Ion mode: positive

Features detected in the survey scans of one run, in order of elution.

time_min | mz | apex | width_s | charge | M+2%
3.26 | 186.956 | 3.2e1 | 12 | - | -
3.26 | 563.240 | 1.4e1 | 4 | - | -
3.27 | 158.002 | 1.3e1 | 8 | - | -
3.27 | 390.197 | 1.2e1 | 2 | - | -
3.31 | 145.929 | 1.1e1 | 5 | - | -
3.32 | 277.116 | 3.7e1 | 2 | - | -
3.32 | 419.118 | 3.7e1 | 3 | - | -
3.32 | 513.044 | 3.5e1 | 2 | - | -
3.32 | 441.094 | 3.4e1 | 3 | - | -
3.32 | 114.969 | 1.4e1 | 6 | - | -
3.32 | 112.957 | 1.1e1 | 6 | - | -
3.33 | 128.952 | 3.8e1 | 11 | - | -
3.33 | 171.066 | 3.4e1 | 3 | - | -
3.33 | 169.048 | 1.9e1 | 3 | - | -
3.35 | 758.203 | 5.2e1 | 4 | - | -
3.37 | 581.140 | 2.5e1 | 5 | - | -
3.38 | 916.210 | 2.9e1 | 3 | - | -
3.40 | 333.151 | 1.5e1 | 5 | - | -
3.40 | 552.241 | 1.4e1 | 3 | - | -
3.40 | 361.084 | 1.3e1 | 4 | - | -
3.41 | 599.147 | 3.6e1 | 4 | - | -
3.42 | 158.960 | 7.4e1 | 24 | - | -
3.43 | 147.041 | 5.3e1 | 5 | - | -
3.47 | 130.965 | 4.1e1 | 25 | - | -
3.47 | 259.112 | 2.5e1 | 3 | - | -
3.47 | 177.053 | 1.1e1 | 9 | - | -
3.48 | 128.951 | 4.5e1 | 11 | - | -
3.50 | 374.227 | 3.5e1 | 2 | - | -
3.50 | 614.343 | 2.4e1 | 2 | - | -
3.51 | 344.174 | 2.0e1 | 4 | - | -
3.51 | 339.100 | 1.6e1 | 5 | - | -
3.52 | 111.018 | 2.8e1 | 11 | - | -
3.53 | 128.948 | 4.0e1 | 11 | - | -
3.53 | 112.955 | 1.2e1 | 3 | - | -
3.53 | 112.960 | 1.3e1 | 6 | - | -
3.54 | 141.955 | 2.1e1 | 4 | - | -
3.55 | 363.098 | 5.4e1 | 4 | - | -
3.55 | 457.109 | 4.9e1 | 4 | 1 | -
3.57 | 425.086 | 1.4e1 | 4 | - | -
3.57 | 335.034 | 1.4e1 | 3 | - | -
